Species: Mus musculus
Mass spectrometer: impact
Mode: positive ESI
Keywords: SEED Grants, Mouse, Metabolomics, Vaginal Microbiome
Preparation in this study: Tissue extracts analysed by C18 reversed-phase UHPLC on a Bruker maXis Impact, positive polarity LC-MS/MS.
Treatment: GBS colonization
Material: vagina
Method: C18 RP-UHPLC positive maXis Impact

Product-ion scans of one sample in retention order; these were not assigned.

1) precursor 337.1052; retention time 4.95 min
# top (> 70 %)
226.1553
# high (30–70 %)
276.9100 294.9185 308.9081 312.9272
# mid (10–30 %)
142.0896 166.1349 290.8965 295.9143 314.9284 337.1045
# low (≤ 10 %)
116.0696 154.1342 227.1574 269.9241 272.8890 296.9021 307.9070 313.9322 331.2157

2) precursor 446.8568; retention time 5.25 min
# top (> 70 %)
133.0651
# mid (10–30 %)
262.9231 368.8921
# low (≤ 10 %)
134.0706 366.8728 414.8434 428.8547

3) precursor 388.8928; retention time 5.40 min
# top (> 70 %)
368.8871 370.8878
# high (30–70 %)
149.0237 299.9074 308.9075 328.8907 329.8857 336.9174 359.8642 364.9120

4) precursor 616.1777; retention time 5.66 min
# top (> 70 %)
616.1784
# mid (10–30 %)
557.1628 558.1677
# low (≤ 10 %)
227.9940 333.9555 393.9752 455.9942 475.9923 477.9889 498.1492 540.0134 546.7667 555.1733 556.1751 557.0972 558.0200 558.1034 559.1652 614.1794

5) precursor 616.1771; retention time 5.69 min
# top (> 70 %)
616.1777
# high (30–70 %)
557.1643
# mid (10–30 %)
558.1674
# low (≤ 10 %)
498.1505 543.1492 555.1682 556.1715 559.1700 614.1816

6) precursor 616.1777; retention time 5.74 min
# top (> 70 %)
616.1774
# high (30–70 %)
557.1639
# mid (10–30 %)
558.1672
# low (≤ 10 %)
498.1511 543.1494 555.1694 556.1710 559.1704 614.1820

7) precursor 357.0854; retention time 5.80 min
# top (> 70 %)
337.0760
# high (30–70 %)
97.9674 133.9882 325.0762 329.0643
# mid (10–30 %)
115.9800 152.0003 253.9171 262.9216 288.8891 290.8976 308.8865 323.0660 334.0833

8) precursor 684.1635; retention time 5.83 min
# top (> 70 %)
656.1700
# high (30–70 %)
521.1415 594.1674 657.1722
# mid (10–30 %)
522.1455 595.1737 612.1785
# low (≤ 10 %)
498.1532 499.1523 519.1415 521.0639 523.1530 535.1620 539.1531 540.1513 550.1846 551.1804 579.1487 580.1523 592.1800 593.1595 594.0601 596.1723 611.1902 613.1838 616.1707 638.1565 639.1608 654.1644 655.1711 658.1739 659.1826 674.1714 681.4664

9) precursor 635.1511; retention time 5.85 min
# top (> 70 %)
616.1794
# high (30–70 %)
617.1826
# mid (10–30 %)
557.1669 618.1782
# low (≤ 10 %)
558.1590 614.1787 615.1733 616.1004 631.1237 632.1730 633.1766

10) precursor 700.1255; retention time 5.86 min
# top (> 70 %)
672.1317 690.1462
# high (30–70 %)
673.1393 691.1495
# mid (10–30 %)
663.1282 688.1487
# low (≤ 10 %)
184.0680 628.1619 644.0099 654.0955 663.6365 670.1351 674.1380

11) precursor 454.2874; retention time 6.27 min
# top (> 70 %)
255.2329
# mid (10–30 %)
256.2367 313.2758
# low (≤ 10 %)
95.0861 164.1278 200.0581 244.0874 255.1729 257.2444 311.2633 314.2791 341.2352 368.8737 374.3248 454.2856

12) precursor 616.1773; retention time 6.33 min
# top (> 70 %)
616.1777
# mid (10–30 %)
557.1652
# low (≤ 10 %)
184.0731 393.9794 415.9717 498.1498 540.0093 555.1575 558.0167 558.1140 558.1673 572.1499 614.1732

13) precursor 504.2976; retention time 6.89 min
# top (> 70 %)
283.2644
# mid (10–30 %)
284.2682 504.2973
# low (≤ 10 %)
102.0918 142.0839 146.9731 206.0699 222.0421 285.2738 380.3141 381.3171

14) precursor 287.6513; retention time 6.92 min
# top (> 70 %)
180.0814
# mid (10–30 %)
181.0854 275.1548
# low (≤ 10 %)
182.0916

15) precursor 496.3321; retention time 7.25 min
# top (> 70 %)
297.2795
# high (30–70 %)
283.2633
# mid (10–30 %)
298.2813 496.3294
# low (≤ 10 %)
184.0721 284.2636 359.8712 402.8409

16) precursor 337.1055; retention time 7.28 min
# top (> 70 %)
233.0700 308.9096
# high (30–70 %)
205.0747 215.0602 235.1209 237.1420 290.8971 337.1093
# mid (10–30 %)
231.0916

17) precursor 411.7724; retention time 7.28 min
# top (> 70 %)
283.2654
# mid (10–30 %)
163.0163 216.9783 337.2073 339.2262 343.2235 345.2124 363.2214
# low (≤ 10 %)
104.1077 125.0038 162.9476 184.0745 198.9703 283.2121 297.2782 309.2812 313.2094 319.1956 331.2184 338.2079 341.1809 344.2259 346.2162 352.8756 355.2209 357.2288 359.2517 362.2466 364.2268 368.8802 370.8855 373.2265

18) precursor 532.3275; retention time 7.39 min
# top (> 70 %)
311.2960
# mid (10–30 %)
102.0913 312.3008 532.3304
# low (≤ 10 %)
228.9710 295.1870 311.2431 313.2035 313.2990 331.2175 408.3435 449.1812 450.1995 467.1998 506.8313

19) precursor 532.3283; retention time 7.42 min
# top (> 70 %)
311.2946
# high (30–70 %)
532.3284
# mid (10–30 %)
102.0933 312.3004 331.2131 467.1991
# low (≤ 10 %)
184.0768 228.9707 246.9793 313.2055 314.2114 332.2173 369.2263 408.3407 449.1836

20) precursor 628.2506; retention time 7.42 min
# top (> 70 %)
311.2946
# high (30–70 %)
504.2672
# mid (10–30 %)
312.2978 359.2461 522.2723 532.3271 628.2529
# low (≤ 10 %)
184.0746 288.9276 313.3008 341.2312 424.3102 505.2676 523.2857 533.3420 625.0316

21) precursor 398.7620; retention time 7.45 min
# top (> 70 %)
337.2045
# high (30–70 %)
319.1956
# mid (10–30 %)
163.0160 297.2769 331.2155 338.2067 355.2128
# low (≤ 10 %)
125.0003 154.9426 162.9476 184.0765 216.9810 228.9825 264.2750 292.9086 298.2844 311.2915 313.2050 329.1999 339.2134

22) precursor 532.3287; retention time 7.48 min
# top (> 70 %)
311.2954
# high (30–70 %)
532.3277
# mid (10–30 %)
102.0916 312.2987
# low (≤ 10 %)
142.0847 146.9730 222.0406 313.3011 331.2155 408.3451 409.3477 467.2023

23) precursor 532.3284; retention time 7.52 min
# top (> 70 %)
311.2954
# mid (10–30 %)
102.0914 312.2993 532.3290
# low (≤ 10 %)
142.0855 146.9732 222.0412 311.2165 313.3027 408.3451 409.3478

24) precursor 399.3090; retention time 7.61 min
# top (> 70 %)
399.3090
# mid (10–30 %)
337.2063
# low (≤ 10 %)
86.0973 125.0014 163.0146 175.0195 184.0762 258.0436 283.1926 283.2597 297.2805 301.2074 305.1890 311.1944 311.2985 313.2053 319.1948 320.2075 329.2020 330.3910 331.2133 332.2172 338.2083 355.2149 356.2194

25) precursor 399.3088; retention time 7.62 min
# top (> 70 %)
399.3089
# mid (10–30 %)
337.2048
# low (≤ 10 %)
86.0970 124.9998 163.0159 181.0300 184.0739 198.9729 258.0432 283.2641 293.1829 297.2788 298.2863 303.1826 307.1735 311.1957 311.2969 313.2099 319.1949 329.2057 331.2185 338.2077 339.2225 355.2199

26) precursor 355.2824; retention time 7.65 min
# top (> 70 %)
355.2833
# mid (10–30 %)
303.1850
# low (≤ 10 %)
184.0718 285.1742 297.2799 317.1757 321.1887 335.1871

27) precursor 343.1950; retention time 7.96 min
# top (> 70 %)
343.1952
# low (≤ 10 %)
107.0875 184.0763 211.0655

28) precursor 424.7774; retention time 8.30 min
# top (> 70 %)
331.2161
# high (30–70 %)
313.2047
# mid (10–30 %)
240.9177 295.1928 314.2090 332.2225 343.1903 349.2260 361.2067 371.2214
# low (≤ 10 %)
146.9783 184.0714 220.9326 222.9051 350.2383 372.2274

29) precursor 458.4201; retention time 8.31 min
# top (> 70 %)
339.3263
# high (30–70 %)
340.3302
# mid (10–30 %)
456.4084 458.4203
# low (≤ 10 %)
85.0289 140.0635 325.3116 331.2128 341.3327 397.3331

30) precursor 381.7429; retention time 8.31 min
# top (> 70 %)
331.2159
# high (30–70 %)
313.2061
# mid (10–30 %)
332.2184
# low (≤ 10 %)
295.1882 314.2135 343.1924 349.2266

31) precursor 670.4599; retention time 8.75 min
# top (> 70 %)
670.4570
# low (≤ 10 %)
667.4105

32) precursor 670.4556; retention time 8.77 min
# top (> 70 %)
670.4573
# low (≤ 10 %)
669.4420

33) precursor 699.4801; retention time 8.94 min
# top (> 70 %)
699.4795
# mid (10–30 %)
184.0728 311.2988
# low (≤ 10 %)
337.2725 339.2899 696.6617

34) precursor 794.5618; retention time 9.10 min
# top (> 70 %)
184.0743
# high (30–70 %)
146.9819 651.5365
# mid (10–30 %)
599.5059 621.4844 652.5416 723.4951 724.4943 733.5097 745.4774 756.5451 782.5666 783.5711 792.5826
# low (≤ 10 %)
86.0952 147.9877 185.0776 478.3257 577.5193 578.5244 600.5033 601.5112 609.5291 611.4682 611.5065 622.4940 649.5211 655.5679 656.5680 732.5057 733.4604 735.4634 735.5102 739.4791 784.5766 791.5663

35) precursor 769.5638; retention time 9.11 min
# top (> 70 %)
184.0742
# mid (10–30 %)
146.9825 707.4992 766.5704
# low (≤ 10 %)
86.0970 125.0022 164.9915 185.0762 186.0771 226.9520 478.3347 551.5088 561.5262 562.5251 573.4814 577.5198 583.5128 584.5154 599.4997 600.5113 625.5232 627.5360 628.5353 697.4806 698.4804 699.4746 708.5043 709.5060 723.4939 724.4952 756.5529 757.5526 758.5521 760.5870 767.4420 767.5740

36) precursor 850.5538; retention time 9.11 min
# top (> 70 %)
782.5673
# high (30–70 %)
146.9822 723.4949 783.5718
# mid (10–30 %)
599.5031 724.4960 784.5723
# low (≤ 10 %)
86.0963 164.9925 184.0722 577.5238 578.5265 600.5043 601.5172 724.4181 725.5118 781.5552 783.4910 785.5835 795.4897 847.5725 848.5618 850.5428

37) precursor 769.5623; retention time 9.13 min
# top (> 70 %)
184.0741
# mid (10–30 %)
146.9824 707.4977 766.5659
# low (≤ 10 %)
85.1001 86.0966 164.9936 185.0777 226.9507 478.3270 551.5105 552.4943 561.5305 562.5275 573.4893 577.5192 578.5194 583.4974 599.5004 600.4996 627.5325 628.5397 697.4792 698.4764 708.5005 709.5224 723.4932 724.5023 725.4963 729.4765 756.5554 757.5533 758.5542 760.5798 767.4531 767.5721

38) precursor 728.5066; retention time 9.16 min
# top (> 70 %)
184.0742 728.5026
# mid (10–30 %)
146.9832 669.4501
# low (≤ 10 %)
86.0965 95.0863 125.0004 185.0779 311.2966 337.2711 339.2953 340.2915 361.2746 365.3076 523.4674 524.4765 542.4951 545.4575 546.4609 585.5231 666.4728 668.5052 670.4509 725.4546 725.5452 726.5476

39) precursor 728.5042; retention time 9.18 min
# top (> 70 %)
184.0740 728.5004
# mid (10–30 %)
146.9832
# low (≤ 10 %)
86.0977 124.9992 164.9910 184.0269 185.0743 337.1065 337.2739 339.2841 339.3252 361.2770 390.2840 523.4743 524.4703 542.4910 544.5043 545.4575 546.4551 585.5248 586.5292 666.4956 667.4879 669.4474 670.4523 725.8252 726.5630 726.7969

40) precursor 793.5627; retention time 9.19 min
# top (> 70 %)
146.9823 184.0744
# high (30–70 %)
651.5339 782.5730
# mid (10–30 %)
86.0965 577.5172 599.5012 621.4828 652.5385 723.4932 733.5189 745.4759 783.5755
# low (≤ 10 %)
164.9950 185.0763 186.0769 341.3093 504.3407 578.5183 600.5037 605.5554 611.4717 622.4947 625.5112 649.5140 653.5454 655.5671 724.4877 731.4922 732.5087 735.4598 746.4794 749.5045 756.5490 790.5791 791.5622
